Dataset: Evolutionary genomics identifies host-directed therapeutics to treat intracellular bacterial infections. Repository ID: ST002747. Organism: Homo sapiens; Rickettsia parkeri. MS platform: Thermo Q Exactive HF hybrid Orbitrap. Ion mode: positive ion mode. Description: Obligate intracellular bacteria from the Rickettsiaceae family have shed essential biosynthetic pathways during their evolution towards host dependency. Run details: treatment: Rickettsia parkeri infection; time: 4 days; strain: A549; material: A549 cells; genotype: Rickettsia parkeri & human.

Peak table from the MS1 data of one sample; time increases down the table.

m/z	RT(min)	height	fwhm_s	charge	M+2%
261.894	1.01	2.1e6	2	-	-
259.894	1.01	2.0e6	2	-	-
101.509	1.01	1.8e6	2	-	-
136.062	1.01	1.5e6	1	-	-
138.980	1.01	1.2e6	2	-	-
78.999	1.01	1.1e6	1	-	-
147.952	1.01	5.1e5	3	-	-
114.956	1.02	2.4e6	2	-	-
161.970	1.02	2.4e6	3	-	-
98.961	1.02	2.2e6	2	-	-
212.074	1.02	2.2e6	2	-	-
355.041	1.02	1.9e6	2	-	-
88.004	1.02	1.9e6	2	-	-
338.803	1.02	1.9e6	2	-	-
279.905	1.02	1.5e6	1	-	-
158.972	1.02	1.1e6	2	-	-
163.965	1.02	1.1e6	3	-	-
100.011	1.02	9.3e5	2	-	-
210.058	1.02	9.0e5	2	-	-
193.930	1.02	8.4e5	1	-	-
263.889	1.02	8.2e5	2	-	-
100.957	1.02	8.0e5	2	-	-
116.952	1.02	7.7e5	2	-	-
219.174	1.02	7.3e5	2	-	-
155.974	1.02	7.0e5	2	-	-
386.779	1.02	6.3e5	2	-	-
306.916	1.02	5.9e5	1	-	-
89.002	1.02	5.3e5	2	-	-
288.855	1.02	5.2e5	2	-	-
370.793	1.02	4.3e5	2	-	-
119.957	1.02	4.3e5	2	-	-
119.975	1.02	4.3e5	1	-	-
379.829	1.02	3.7e5	3	-	-
290.887	1.02	3.6e5	2	-	-
149.952	1.02	2.2e5	1	-	-
182.962	1.02	1.6e6	2	-	-
72.081	1.02	1.5e6	2	-	-
118.086	1.02	1.4e6	2	-	-
200.972	1.02	1.3e6	2	-	-
139.123	1.02	1.1e6	2	-	-
185.983	1.02	8.3e5	15	-	-
266.873	1.02	6.1e5	2	-	-
272.902	1.02	6.1e5	1	-	-
224.988	1.02	4.7e5	3	-	-
196.048	1.03	2.6e6	2	-	-
291.884	1.03	2.3e6	2	-	-
107.517	1.03	2.2e6	2	-	-
109.522	1.03	1.8e6	2	-	-
99.011	1.03	1.6e6	2	-	-
100.932	1.03	1.5e6	2	-	-
368.793	1.03	1.3e6	2	-	-
314.849	1.03	1.1e6	2	-	-
163.991	1.03	1.1e6	2	-	-
112.956	1.03	1.1e6	2	-	-
462.727	1.03	1.0e6	2	-	-
313.928	1.03	1.0e6	2	-	-
304.902	1.03	9.2e5	2	-	-
309.895	1.03	8.5e5	2	-	-
432.835	1.03	8.2e5	2	-	-
126.967	1.03	7.6e5	3	-	-
96.972	1.03	7.6e5	2	-	-
384.808	1.03	6.8e5	2	-	-
390.837	1.03	6.7e5	1	-	-
363.801	1.03	6.5e5	2	-	-
105.520	1.03	6.1e5	2	-	-
400.822	1.03	5.9e5	2	-	-
391.808	1.03	5.8e5	3	-	-
88.932	1.03	4.8e5	3	-	-
468.719	1.03	4.4e5	1	-	-
99.948	1.03	3.7e5	1	-	-
304.248	1.03	3.5e5	2	-	-
158.986	1.03	3.5e5	6	-	-
281.900	1.03	2.5e5	1	-	-
99.012	1.04	2.5e6	2	-	-
100.076	1.04	2.4e6	2	-	-
133.960	1.04	2.4e6	2	-	-
128.951	1.04	2.1e6	2	-	-
303.904	1.04	2.0e6	2	-	-
114.964	1.04	2.0e6	2	-	-
332.910	1.04	1.7e6	16	-	-
95.973	1.04	1.7e6	2	-	-
327.918	1.04	1.7e6	3	-	-
120.102	1.04	1.5e6	2	-	-
334.807	1.04	1.5e6	3	-	-
147.977	1.04	1.5e6	1	-	-
409.819	1.04	1.4e6	3	-	-
357.823	1.04	1.4e6	2	-	-
316.796	1.04	1.2e6	2	-	-
300.897	1.04	1.1e6	3	-	-
582.657	1.04	1.1e6	1	-	-
182.975	1.04	1.1e6	3	-	-
130.966	1.04	1.1e6	3	-	-
96.961	1.04	1.0e6	2	-	-
318.907	1.04	9.5e5	3	-	-
354.769	1.04	9.4e5	3	-	-
152.995	1.04	9.0e5	2	-	-
509.745	1.04	8.1e5	2	-	-
277.860	1.04	7.6e5	5	-	-
282.883	1.04	7.1e5	1	-	-
377.829	1.04	7.1e5	2	-	-
